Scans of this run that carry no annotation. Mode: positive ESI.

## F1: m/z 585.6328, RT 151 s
strong (>30%): 585.632
medium (5-30%): 186.122 391.173
weak (<5%): 189.080 365.197 129.100 167.072 159.111 283.152 365.131 253.094 323.140 209.082 267.151 207.099 218.080 550.304 203.067

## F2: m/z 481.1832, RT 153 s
strong (>30%): 137.059 315.122
medium (5-30%): 297.111 194.075 221.062 222.068 285.110 337.102 97.027 107.049 265.080 199.067 316.127 165.067 225.088 237.092 464.177 451.175

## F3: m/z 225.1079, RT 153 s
strong (>30%): 225.108
medium (5-30%): 164.071 161.094 121.064 178.085 159.969 139.074 149.091 149.059 163.110 165.086 223.090 113.096 147.081 139.120 175.042 133.101 148.991

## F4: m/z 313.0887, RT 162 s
strong (>30%): 149.059 151.038 105.031
medium (5-30%): 211.073 295.089 120.081 279.136 297.143 169.050 273.071 102.949 170.048 261.148 150.068 311.106 238.095 259.197 281.183

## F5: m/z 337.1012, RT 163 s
strong (>30%): 337.103
weak (<5%): 181.085 141.116 327.084 177.102 335.151 290.087 149.061 179.103 197.077 203.107 251.125 335.128 329.176 91.053 155.109 161.056 169.081

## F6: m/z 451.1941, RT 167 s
strong (>30%): 347.148 421.182
medium (5-30%): 348.150 167.070 329.136 155.070 359.151 181.089 193.084 195.078 297.113 165.070 229.106 147.038 449.131 345.129 422.189 227.166

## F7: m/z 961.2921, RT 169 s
strong (>30%): 181.048 343.100
medium (5-30%): 199.060 182.049 505.130 325.088 307.088 344.103 153.055 475.123 313.090 140.046
weak (<5%): 183.052 301.094 667.186 523.135 685.189 122.032

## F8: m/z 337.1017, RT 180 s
strong (>30%): 337.105
medium (5-30%): 301.158 205.125 207.081 245.135 335.184 110.973 120.052 216.139 218.066 269.992 223.080 252.102 324.070 209.081 214.130 283.194 308.126

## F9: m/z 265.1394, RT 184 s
strong (>30%): 265.141 173.059 190.064 209.116 249.147 205.083 115.053 145.064 207.139
medium (5-30%): 217.084 128.061 235.093 203.066 117.069 189.125 125.059 250.154 127.056

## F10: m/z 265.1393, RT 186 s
strong (>30%): 265.139
medium (5-30%): 209.115 249.147 263.124
weak (<5%): 210.121 191.105 185.115 125.061 229.141 155.105 223.093 205.083 223.047 144.055 189.088 235.000 105.035 115.005

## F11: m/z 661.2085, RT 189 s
strong (>30%): 181.048 319.116
medium (5-30%): 182.051 177.056 343.101 301.109 403.134 151.042 199.060 337.100 213.089 135.046 325.094 302.111 344.103 111.036 149.060 204.080

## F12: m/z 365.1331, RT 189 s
strong (>30%): 365.134
medium (5-30%): 167.069 363.132
weak (<5%): 149.058 237.105 249.140 248.136 219.101 332.162 287.112 335.133 105.072 181.093 189.135 181.050 207.101 212.087 315.160

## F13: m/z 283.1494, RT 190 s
strong (>30%): 283.150
medium (5-30%): 253.083 281.172
weak (<5%): 281.132 135.115 221.057 145.103 254.088 105.033 182.070 165.070 235.067 265.143 139.109 164.061 247.162 163.114 264.163

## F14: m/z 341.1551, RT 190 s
strong (>30%): 163.074 105.032 341.157
medium (5-30%): 181.049 258.085 339.111 307.193 339.174 106.035 137.062 164.078 299.298 129.067 237.074 285.101 322.083 125.063 137.104

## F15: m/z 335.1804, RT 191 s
strong (>30%): 335.181
medium (5-30%): 149.057 137.096 106.034 333.157 201.128 313.162 122.082 179.072 257.026 151.019 181.057 192.050 234.084 257.073 263.159 100.083 143.083

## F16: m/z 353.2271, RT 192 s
strong (>30%): 353.228 351.177
medium (5-30%): 351.212 335.218
weak (<5%): 206.081 175.100 149.056 184.102 249.153 122.032 152.049 174.028 238.113 275.125 351.125 189.067 213.993 251.131

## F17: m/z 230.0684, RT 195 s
strong (>30%): 149.059 211.095 105.033
medium (5-30%): 230.070 150.063 212.099 106.035
weak (<5%): 178.999 215.021 163.023 151.063 228.161 220.962 209.089 160.991 121.093 195.126 213.102

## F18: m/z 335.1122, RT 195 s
strong (>30%): 149.059 230.068 105.035 150.064 317.152 295.049 298.218 333.164 333.138 178.999 307.122
medium (5-30%): 333.221 109.100 231.136 283.023 161.058 197.010 231.073

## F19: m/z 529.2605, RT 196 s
strong (>30%): 397.223 235.166
medium (5-30%): 398.224 181.049 343.103 367.158 399.219 217.151 366.138 175.110 185.083 127.073 119.083 365.133 370.226 393.128 199.072 356.188

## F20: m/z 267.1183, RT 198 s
strong (>30%): 267.119
medium (5-30%): 265.139 191.102 249.149 231.055 209.112 247.093 249.113 183.100 245.043 263.058 249.177 251.179 231.134 141.085 205.127 221.140 232.139

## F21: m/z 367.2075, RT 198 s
strong (>30%): 365.135 367.207 251.124
medium (5-30%): 309.165 365.192 252.132 195.101 365.225 183.099 310.171
weak (<5%): 282.084 307.178 353.137 290.165 236.114 293.136 189.092 209.089

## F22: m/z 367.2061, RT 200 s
strong (>30%): 365.134 367.207
medium (5-30%): 251.126 365.192 309.167 349.207 234.121 293.123
weak (<5%): 291.155 252.128 331.183 152.015 143.090 161.132 314.088 243.100 306.141 333.171

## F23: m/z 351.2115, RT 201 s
strong (>30%): 351.213
medium (5-30%): 349.162 293.134 253.139 349.197 235.093 109.065 219.086 183.065 236.107 289.126 331.116 151.100 153.130 290.131 276.165 322.162 333.203

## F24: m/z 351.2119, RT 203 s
strong (>30%): 351.213
medium (5-30%): 201.110 273.167 349.198 235.092 307.143 183.100 202.113 149.093 173.091 167.058 209.071 333.203 234.967 302.122 334.202 303.186 109.063

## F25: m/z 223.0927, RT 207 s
strong (>30%): 223.093
medium (5-30%): 165.124 91.051 108.863 119.061 173.057 135.080 192.077 107.076 168.097 193.099 97.970 103.054 109.104 167.094 191.062 207.147 139.078

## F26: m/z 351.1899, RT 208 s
strong (>30%): 349.195 170.053 181.132
medium (5-30%): 349.166 225.111 171.064 120.083 153.056 331.232 333.308 131.050 163.012 277.141 155.035 255.111 281.160 333.203 228.103

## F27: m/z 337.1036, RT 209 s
strong (>30%): 337.104
medium (5-30%): 335.181
weak (<5%): 310.157 319.193 123.121 262.112 123.040 251.147 125.095 182.073 241.086 275.099 293.166 133.104 153.122 170.050 181.064 197.128

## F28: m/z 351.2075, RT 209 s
strong (>30%): 349.194 349.163 181.129 171.064 225.113 127.036 167.106 170.057 155.034 193.090 194.089
medium (5-30%): 108.998 112.046 123.046 183.138 245.038 266.148 128.083

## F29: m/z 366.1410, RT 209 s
strong (>30%): 366.138
medium (5-30%): 363.209 331.188 231.096 330.144 243.094 339.118 246.987 79.970 107.085 117.069 133.097 166.077 185.110 216.075 235.134 313.134 194.100

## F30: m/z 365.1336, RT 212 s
strong (>30%): 365.135
medium (5-30%): 363.176
weak (<5%): 309.172 363.209 167.114 147.077 285.140 169.122 205.115 347.195 217.072 295.093 109.061 131.089 218.061 277.071 305.136 333.065

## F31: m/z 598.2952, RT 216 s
strong (>30%): 598.298 184.073
medium (5-30%): 124.998 135.079 595.353 153.054 185.077 517.133 533.312
weak (<5%): 392.127 127.073 519.623 98.983 237.160 357.090 431.749 146.962 202.957

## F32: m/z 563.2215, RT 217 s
strong (>30%): 337.103
medium (5-30%): 249.109 338.108 365.136 263.118 319.106 337.195 250.110 335.179 337.160 163.043 111.084 208.139 239.074 363.138 245.044 358.137 106.050

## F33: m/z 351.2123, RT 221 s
strong (>30%): 351.213
medium (5-30%): 349.197
weak (<5%): 207.067 195.103 115.077 263.150 333.172 95.017 263.094 258.098 272.100 295.206 123.040 152.965 233.112 243.109 192.055 205.121

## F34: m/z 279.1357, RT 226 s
strong (>30%): 279.135
medium (5-30%): 223.075 211.076 225.092 237.088 218.072 219.080 199.079 194.072 261.130 127.110 203.082 231.079 191.081 206.063 190.075 197.063 201.079

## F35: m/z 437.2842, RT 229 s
strong (>30%): 437.285
medium (5-30%): 435.233 275.159 404.261 264.109 157.092 343.166 105.037 251.162 255.101 341.173 123.013 247.084 275.211 383.183 247.202 325.102 420.240

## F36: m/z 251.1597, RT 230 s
strong (>30%): 251.161
medium (5-30%): 249.153 105.032 149.101 105.068 124.085 187.133 95.052 129.091
weak (<5%): 152.084 222.110 249.111 158.115 234.117 133.102 134.021 135.116 153.014

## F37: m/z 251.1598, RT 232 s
strong (>30%): 251.160
medium (5-30%): 105.030 249.146 233.154 177.089 125.092 178.999 220.079 239.123 131.089 187.147 163.124 180.070 191.021 133.053 171.010 197.083 121.100

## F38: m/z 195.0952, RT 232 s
strong (>30%): 105.033
medium (5-30%): 106.037 123.044 135.114 177.090 107.087
weak (<5%): 193.163 109.100 193.132 179.106 115.056 161.062 176.965 103.072 160.998 105.068 124.045 152.118

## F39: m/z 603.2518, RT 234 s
strong (>30%): 365.134
medium (5-30%): 261.112 366.141 251.155 460.114 155.089 394.655 484.678 406.208 450.126 123.077 125.059 198.182
weak (<5%): 249.048 367.135 385.133 118.070 137.083

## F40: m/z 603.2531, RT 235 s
strong (>30%): 365.134
medium (5-30%): 366.140 375.220 261.105 163.064 221.125 233.088 387.138 425.485 337.103 205.075 227.074 228.142 337.204 367.127 395.208 125.094 262.116

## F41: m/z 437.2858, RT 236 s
strong (>30%): 437.287
medium (5-30%): 435.270 435.243
weak (<5%): 212.084 279.157 246.156 358.225 365.661 379.211 122.080 161.016 164.077 299.178 419.221 133.097 213.106 223.095 265.140

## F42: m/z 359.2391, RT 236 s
strong (>30%): 163.074 105.033
medium (5-30%): 164.077 359.240 123.082 125.096 155.107 324.182
weak (<5%): 279.173 199.106 304.071 324.139 159.089 307.188 97.061 106.039 153.093 189.067

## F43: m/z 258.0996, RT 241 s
strong (>30%): 163.075 239.128 105.033
medium (5-30%): 164.079 258.102 240.130 106.035 239.164 165.082
weak (<5%): 217.080 197.010 171.102 160.983 236.084 241.130 225.138

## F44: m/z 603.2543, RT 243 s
strong (>30%): 365.135 261.109
medium (5-30%): 366.138 197.011 367.102 262.109 367.145 385.120 366.191 101.060
weak (<5%): 96.058 304.865 468.282 596.731 117.075 271.825 97.027 379.220

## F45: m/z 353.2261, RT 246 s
strong (>30%): 353.228 351.212
medium (5-30%): 351.185 315.220 338.161 169.091 259.121 266.135 151.095 160.119 161.096 163.083 211.123 239.166 89.044 255.174 304.220 107.085

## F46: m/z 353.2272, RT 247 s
strong (>30%): 353.229
medium (5-30%): 351.215 351.178
weak (<5%): 213.159 225.026 202.080 294.178 104.063 251.119 323.687 333.207 121.094 127.111 231.118 259.159 321.199 141.114 145.104

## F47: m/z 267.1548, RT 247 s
strong (>30%): 267.157
medium (5-30%): 265.141 135.091 138.128 223.107 153.120 173.010 185.132 245.063 99.078 194.094 251.134 211.100 85.064 201.075 265.182 137.002 177.087

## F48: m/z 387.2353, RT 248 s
strong (>30%): 387.237
medium (5-30%): 189.109 245.140 125.096 369.224 293.215 171.103 195.138 126.102 353.223 227.125 367.111 191.116 385.262 351.216 161.137 155.104 200.145

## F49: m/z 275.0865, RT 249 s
strong (>30%): 275.088
medium (5-30%): 125.098 133.100 206.070 238.199 137.135 207.067 163.071 185.189 187.085 241.126 257.195 138.100 171.116 173.028 217.078 223.167 231.140

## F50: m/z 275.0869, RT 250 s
strong (>30%): 275.088
medium (5-30%): 239.167 93.071 244.092 217.083 237.094 161.101 207.216 217.165 221.156 228.139 241.089 254.942 109.100 168.043 169.052 148.118 165.095

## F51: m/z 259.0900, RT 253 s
strong (>30%): 259.092
medium (5-30%): 141.069 225.151 162.084 158.991
weak (<5%): 107.085 175.084 105.072 150.055 162.140 163.075 217.080 183.030 209.115 113.062 149.100 174.091 205.118

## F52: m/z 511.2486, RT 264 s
strong (>30%): 511.249
medium (5-30%): 129.070 219.092 261.107 509.232 508.275 151.114 325.172 111.082 197.016 227.169 281.191 473.258 509.274 221.118 343.121 153.088 175.150

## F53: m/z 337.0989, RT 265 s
strong (>30%): 335.181 277.137 123.044 197.122 319.150 229.073 118.069 209.120 259.162 159.031 167.109 220.120 249.113 272.136 171.108 226.122 238.107
medium (5-30%): 194.185

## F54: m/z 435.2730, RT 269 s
strong (>30%): 435.272
medium (5-30%): 433.251 399.235 432.230 169.120 187.114 241.157 217.093 105.029 321.217 235.134 279.157 423.682 91.053 204.149 271.146 255.117 263.153

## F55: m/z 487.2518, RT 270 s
strong (>30%): 469.242 227.127 245.137 470.244 299.147
medium (5-30%): 225.111 451.229 471.246 228.133 125.097 293.169 485.279 261.110 267.155 179.111 189.091 469.309 467.296

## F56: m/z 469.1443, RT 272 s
strong (>30%): 469.146
weak (<5%): 261.109 466.252 433.269 233.080 133.107 250.146 467.255 125.059 311.170 125.097 397.250 415.124 135.081 189.116 304.189 382.654 451.282

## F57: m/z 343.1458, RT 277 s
strong (>30%): 163.074 105.034
medium (5-30%): 164.077 165.079 325.202 252.163 97.063 78.096 98.076 115.070 311.167 323.184 149.044 166.101 173.130 263.076 306.168 307.181

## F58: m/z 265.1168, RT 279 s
strong (>30%): 265.119
medium (5-30%): 221.029 257.072 203.021 229.085 111.048 263.125
weak (<5%): 155.092 164.024 174.068 129.023 183.054 219.080 238.098 222.059 107.087 128.980 201.112

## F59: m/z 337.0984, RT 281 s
strong (>30%): 335.217
medium (5-30%): 175.153 250.023 152.074 205.123 317.203 121.100 293.160 149.131 222.077 127.073 201.102 279.140 109.104 177.087 197.069 215.024 255.117

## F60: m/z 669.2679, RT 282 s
strong (>30%): 669.272
medium (5-30%): 351.212 337.104 117.068 169.100 121.066 306.189 329.133 129.066 199.148 329.157 293.119 509.201 519.196 565.812 143.109 145.068 167.072

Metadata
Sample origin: Homo sapiens
Mass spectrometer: maXis
Material: skin swab
Title: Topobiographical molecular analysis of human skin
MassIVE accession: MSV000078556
